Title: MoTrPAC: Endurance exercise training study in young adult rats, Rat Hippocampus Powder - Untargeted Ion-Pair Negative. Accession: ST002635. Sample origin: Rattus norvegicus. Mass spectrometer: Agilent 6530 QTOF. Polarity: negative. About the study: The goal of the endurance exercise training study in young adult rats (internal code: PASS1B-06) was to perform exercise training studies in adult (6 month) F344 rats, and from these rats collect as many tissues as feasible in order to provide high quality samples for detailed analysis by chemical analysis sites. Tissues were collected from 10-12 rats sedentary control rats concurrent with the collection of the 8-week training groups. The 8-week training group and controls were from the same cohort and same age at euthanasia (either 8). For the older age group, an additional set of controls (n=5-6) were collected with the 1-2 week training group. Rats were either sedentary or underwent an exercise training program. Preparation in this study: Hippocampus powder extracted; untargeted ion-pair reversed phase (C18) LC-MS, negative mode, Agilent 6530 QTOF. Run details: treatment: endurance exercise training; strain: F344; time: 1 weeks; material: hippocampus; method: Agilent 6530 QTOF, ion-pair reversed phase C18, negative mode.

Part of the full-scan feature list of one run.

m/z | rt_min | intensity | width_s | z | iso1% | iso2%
1023.487 | 15.35 | 1.1e3 | 16 | - | - | -
485.281 | 15.35 | 1.1e3 | 10 | - | - | -
973.625 | 15.37 | 4.1e3 | 6 | 1 | 66 | 23
713.400 | 15.37 | 2.0e3 | 4 | 1 | 33 | 47
1058.604 | 15.37 | 1.9e3 | 8 | 1 | 82 | -
444.334 | 15.37 | 1.6e3 | 6 | - | - | -
482.298 | 15.37 | 1.5e3 | 6 | - | - | -
1152.626 | 15.37 | 1.2e3 | 11 | - | - | -
993.642 | 15.37 | 1.1e3 | 6 | - | - | -
710.422 | 15.37 | 1.1e3 | 5 | - | - | -
608.355 | 15.37 | 1.1e3 | 12 | - | - | -
563.272 | 15.39 | 4.5e3 | 8 | 1 | 42 | -
723.453 | 15.39 | 4.1e3 | 8 | 1 | 49 | -
418.318 | 15.39 | 2.4e3 | 6 | - | - | -
1143.583 | 15.39 | 1.3e3 | 7 | - | - | -
561.305 | 15.39 | 1.2e3 | 4 | - | - | -
818.203 | 15.39 | 1.2e3 | 7 | - | - | -
1163.649 | 15.40 | 3.9e3 | 6 | 1 | 74 | 26
529.314 | 15.40 | 3.1e3 | 7 | - | - | -
358.297 | 15.40 | 2.9e3 | 6 | - | - | -
999.641 | 15.40 | 2.6e3 | 5 | - | - | -
648.250 | 15.40 | 2.2e3 | 7 | 1 | 55 | -
552.335 | 15.40 | 2.0e3 | 8 | - | - | -
1084.618 | 15.40 | 1.5e3 | 4 | - | - | -
618.304 | 15.40 | 1.3e3 | 15 | - | - | -
903.180 | 15.40 | 1.1e3 | 6 | - | - | -
818.514 | 15.42 | 5.0e3 | 5 | 1 | 47 | 23
1104.684 | 15.42 | 4.8e3 | 5 | 1 | 48 | -
729.388 | 15.42 | 2.9e3 | 7 | 1 | 54 | -
1189.663 | 15.42 | 2.2e3 | 5 | 1 | 71 | -
774.487 | 15.42 | 2.1e3 | 7 | - | - | -
395.249 | 15.42 | 2.0e3 | 6 | - | - | -
750.320 | 15.42 | 2.0e3 | 6 | - | - | -
696.379 | 15.42 | 1.9e3 | 11 | - | - | -
748.551 | 15.42 | 1.8e3 | 7 | - | - | -
733.230 | 15.42 | 1.6e3 | 7 | - | - | -
835.299 | 15.42 | 1.6e3 | 4 | - | - | -
1076.694 | 15.42 | 1.5e3 | 4 | - | - | -
1160.672 | 15.42 | 1.3e3 | 11 | - | - | -
744.377 | 15.42 | 1.2e3 | 6 | - | - | -
1101.708 | 15.42 | 1.1e3 | 5 | - | - | -
923.247 | 15.44 | 5.2e3 | 8 | 1 | 38 | 15
1008.224 | 15.44 | 3.7e3 | 9 | 1 | 39 | -
1093.202 | 15.44 | 2.8e3 | 11 | 1 | 42 | -
630.376 | 15.44 | 2.1e3 | 6 | 1 | 45 | -
1178.179 | 15.44 | 1.9e3 | 10 | 1 | 45 | -
335.221 | 15.44 | 1.8e3 | 8 | - | - | -
679.426 | 15.44 | 1.6e3 | 6 | - | - | -
832.321 | 15.44 | 1.5e3 | 5 | - | - | -
681.374 | 15.44 | 1.5e3 | 9 | - | - | -
678.401 | 15.44 | 1.4e3 | 9 | - | - | -
774.564 | 15.44 | 1.4e3 | 6 | 1 | 66 | -
683.459 | 15.45 | 3.5e3 | 7 | - | - | -
511.304 | 15.45 | 2.4e3 | 5 | - | - | -
633.353 | 15.45 | 2.2e3 | 10 | 1 | 54 | -
933.558 | 15.45 | 2.0e3 | 4 | - | - | -
435.253 | 15.45 | 1.7e3 | 7 | - | - | -
747.340 | 15.45 | 1.6e3 | 7 | - | - | -
677.454 | 15.47 | 3.6e3 | 4 | 1 | 56 | -
823.570 | 15.47 | 2.9e3 | 4 | - | - | -
821.437 | 15.47 | 2.9e3 | 6 | 1 | 65 | -
253.217 | 15.47 | 2.8e3 | 9 | 1 | 27 | -
655.473 | 15.47 | 2.5e3 | 5 | - | - | -
491.241 | 15.47 | 2.5e3 | 5 | 1 | 27 | -
494.213 | 15.47 | 2.2e3 | 7 | 1 | 48 | -
497.188 | 15.47 | 1.5e3 | 5 | - | - | -
639.432 | 15.47 | 1.3e3 | 6 | - | - | -
570.333 | 15.47 | 1.2e3 | 31 | - | - | -
930.578 | 15.47 | 1.1e3 | 5 | - | - | -
854.255 | 15.49 | 1.9e3 | 6 | - | - | -
439.275 | 15.49 | 1.8e3 | 6 | - | - | -
681.321 | 15.49 | 1.7e3 | 7 | - | - | -
682.384 | 15.49 | 1.1e3 | 25 | - | - | -
769.276 | 15.50 | 2.3e3 | 6 | 1 | 37 | -
338.195 | 15.50 | 1.4e3 | 8 | - | - | -
939.232 | 15.50 | 1.3e3 | 8 | - | - | -
483.298 | 15.52 | 2.2e3 | 5 | - | - | -
608.323 | 15.52 | 2.1e3 | 6 | - | - | -
725.325 | 15.52 | 1.6e3 | 8 | - | - | -
508.314 | 15.52 | 1.4e3 | 6 | - | - | -
653.455 | 15.54 | 3.8e3 | 6 | 1 | 53 | -
521.261 | 15.54 | 3.3e3 | 8 | 1 | 39 | -
606.238 | 15.54 | 2.2e3 | 8 | - | - | -
776.193 | 15.54 | 1.4e3 | 7 | - | - | -
707.389 | 15.54 | 1.1e3 | 14 | - | - | -
602.344 | 15.54 | 1.1e3 | 14 | - | - | -
549.242 | 15.55 | 4.8e3 | 7 | 1 | 32 | -
688.551 | 15.55 | 3.1e3 | 4 | - | - | -
909.556 | 15.55 | 2.0e3 | 6 | - | - | -
691.215 | 15.55 | 1.8e3 | 5 | - | - | -
422.262 | 15.55 | 1.6e3 | 12 | - | - | -
527.327 | 15.55 | 1.4e3 | 6 | - | - | -
743.447 | 15.55 | 1.4e3 | 11 | 1 | 43 | -
972.866 | 15.55 | 1.1e3 | 10 | - | - | -
552.217 | 15.57 | 4.8e3 | 8 | 1 | 26 | -
558.261 | 15.57 | 3.9e3 | 6 | 1 | 33 | -
796.436 | 15.57 | 3.9e3 | 6 | 1 | 49 | -
555.192 | 15.57 | 3.0e3 | 8 | 1 | 32 | -
799.411 | 15.57 | 2.9e3 | 6 | 1 | 41 | -
558.167 | 15.57 | 2.4e3 | 7 | - | - | -
1037.678 | 15.57 | 2.3e3 | 5 | 1 | 78 | -
634.220 | 15.57 | 1.9e3 | 9 | - | - | -
883.540 | 15.57 | 1.8e3 | 7 | - | - | -
557.392 | 15.57 | 1.8e3 | 8 | - | - | -
762.504 | 15.57 | 1.7e3 | 5 | - | - | -
359.266 | 15.57 | 1.6e3 | 12 | - | - | -
640.167 | 15.57 | 1.6e3 | 6 | - | - | -
643.236 | 15.57 | 1.2e3 | 5 | - | - | -
1050.842 | 15.57 | 1.1e3 | 8 | - | - | -
735.542 | 15.57 | 1.1e3 | 5 | - | - | -
1049.841 | 15.57 | 1.0e3 | 8 | - | - | -
470.258 | 15.59 | 4.3e3 | 16 | - | - | -
609.276 | 15.59 | 3.8e3 | 7 | 1 | 31 | -
485.143 | 15.59 | 3.4e3 | 7 | 1 | 36 | 41
631.257 | 15.59 | 2.6e3 | 8 | - | - | -
716.234 | 15.59 | 2.0e3 | 8 | - | - | -
793.460 | 15.59 | 1.9e3 | 6 | 1 | 57 | -
1040.655 | 15.59 | 1.7e3 | 7 | 1 | 82 | -
726.390 | 15.59 | 1.6e3 | 9 | - | - | -
541.326 | 15.59 | 1.5e3 | 6 | - | - | -
520.313 | 15.59 | 1.4e3 | 9 | 1 | 45 | -
594.342 | 15.59 | 1.1e3 | 11 | - | - | -
390.268 | 15.60 | 4.1e3 | 5 | - | - | -
971.864 | 15.60 | 1.7e3 | 9 | - | - | -
684.418 | 15.60 | 1.7e3 | 7 | - | - | -
637.192 | 15.60 | 1.6e3 | 7 | - | - | -
1168.703 | 15.62 | 3.4e3 | 9 | 1 | 55 | -
511.303 | 15.62 | 3.3e3 | 6 | - | - | -
596.360 | 15.62 | 1.9e3 | 8 | - | - | -
882.618 | 15.62 | 1.5e3 | 13 | 1 | 76 | 55
873.501 | 15.62 | 1.4e3 | 6 | 1 | 83 | -
552.334 | 15.62 | 1.3e3 | 11 | - | - | -
736.407 | 15.62 | 1.2e3 | 9 | - | - | -
788.520 | 15.64 | 3.4e3 | 6 | 1 | 53 | -
629.280 | 15.64 | 1.9e3 | 9 | - | - | -
914.502 | 15.64 | 1.2e3 | 16 | - | - | -
698.387 | 15.64 | 1.1e3 | 12 | - | - | -
887.186 | 15.65 | 4.9e3 | 9 | 1 | 31 | -
972.164 | 15.65 | 4.4e3 | 9 | 1 | 33 | -
1057.141 | 15.65 | 3.5e3 | 7 | 1 | 46 | -
925.604 | 15.65 | 2.1e3 | 6 | 1 | 87 | -
1124.678 | 15.65 | 1.9e3 | 10 | 1 | 69 | -
1032.566 | 15.65 | 1.7e3 | 5 | 1 | 75 | -
1117.540 | 15.65 | 1.5e3 | 6 | 1 | 39 | -
948.579 | 15.65 | 1.5e3 | 6 | - | - | -
630.290 | 15.65 | 1.3e3 | 6 | - | - | -
660.354 | 15.65 | 1.1e3 | 13 | - | - | -
609.349 | 15.65 | 1.0e3 | 16 | - | - | -
364.210 | 15.67 | 3.9e3 | 5 | - | - | -
634.339 | 15.67 | 3.2e3 | 10 | - | - | -
571.337 | 15.67 | 3.1e3 | 10 | - | - | -
1142.119 | 15.67 | 2.9e3 | 9 | - | - | -
361.236 | 15.67 | 2.7e3 | 7 | 1 | 22 | -
508.308 | 15.67 | 1.2e3 | 8 | - | - | -
739.419 | 15.67 | 1.2e3 | 12 | - | - | -
699.386 | 15.67 | 1.2e3 | 12 | - | - | -
650.362 | 15.67 | 1.2e3 | 6 | - | - | -
963.528 | 15.67 | 1.2e3 | 7 | - | - | -
567.343 | 15.69 | 3.2e3 | 9 | - | - | -
568.355 | 15.69 | 2.2e3 | 12 | - | - | -
564.366 | 15.69 | 1.8e3 | 10 | 1 | 41 | -
870.550 | 15.69 | 1.5e3 | 8 | - | - | -
711.284 | 15.69 | 1.2e3 | 7 | - | - | -
642.309 | 15.69 | 1.2e3 | 7 | - | - | -
433.286 | 15.69 | 1.2e3 | 4 | - | - | -
446.213 | 15.69 | 1.2e3 | 7 | - | - | -
965.530 | 15.70 | 1.3e3 | 18 | - | - | -
626.345 | 15.72 | 1.1e3 | 8 | 1 | 51 | -
402.298 | 15.72 | 1.1e3 | 38 | - | - | -
710.427 | 15.74 | 1.2e3 | 12 | - | - | -
635.341 | 15.74 | 1.1e3 | 9 | - | - | -
480.309 | 15.75 | 5.3e3 | 7 | 1 | 34 | -
627.434 | 15.75 | 1.4e3 | 6 | 1 | 33 | -
869.560 | 15.75 | 1.3e3 | 16 | - | - | -
923.527 | 15.75 | 1.2e3 | 28 | - | - | -
805.441 | 15.77 | 3.8e3 | 7 | 1 | 67 | 26
540.367 | 15.77 | 2.6e3 | 7 | 1 | 46 | -
628.319 | 15.77 | 1.1e3 | 23 | - | - | -
713.298 | 15.77 | 1.1e3 | 6 | - | - | -
543.343 | 15.79 | 4.2e3 | 8 | - | - | -
952.404 | 15.79 | 2.7e3 | 6 | 1 | 42 | -
931.527 | 15.79 | 1.4e3 | 17 | 1 | 53 | -
474.978 | 15.79 | 1.1e3 | 26 | - | - | -
415.307 | 15.80 | 2.5e3 | 7 | 1 | 40 | -
544.288 | 15.80 | 2.1e3 | 12 | 1 | 45 | -
465.318 | 15.80 | 1.7e3 | 10 | - | - | -
1095.218 | 15.80 | 1.5e3 | 8 | 1 | 53 | -
642.299 | 15.80 | 1.1e3 | 8 | - | - | -
508.313 | 15.80 | 1.0e3 | 8 | - | - | -
940.001 | 15.82 | 1.2e3 | 33 | - | - | -
896.493 | 15.82 | 1.1e3 | 45 | - | - | -
389.301 | 15.84 | 4.4e3 | 15 | 1 | 43 | -
904.553 | 15.84 | 1.4e3 | 21 | - | - | -
596.357 | 15.85 | 2.9e3 | 10 | - | - | -
1032.368 | 15.85 | 2.4e3 | 9 | 1 | 61 | 25
610.372 | 15.85 | 2.0e3 | 9 | - | - | -
566.382 | 15.85 | 1.7e3 | 10 | 1 | 48 | -
506.326 | 15.85 | 1.3e3 | 8 | - | - | -
1122.996 | 15.85 | 1.3e3 | 17 | - | - | -
1054.351 | 15.85 | 1.2e3 | 8 | 1 | 56 | -
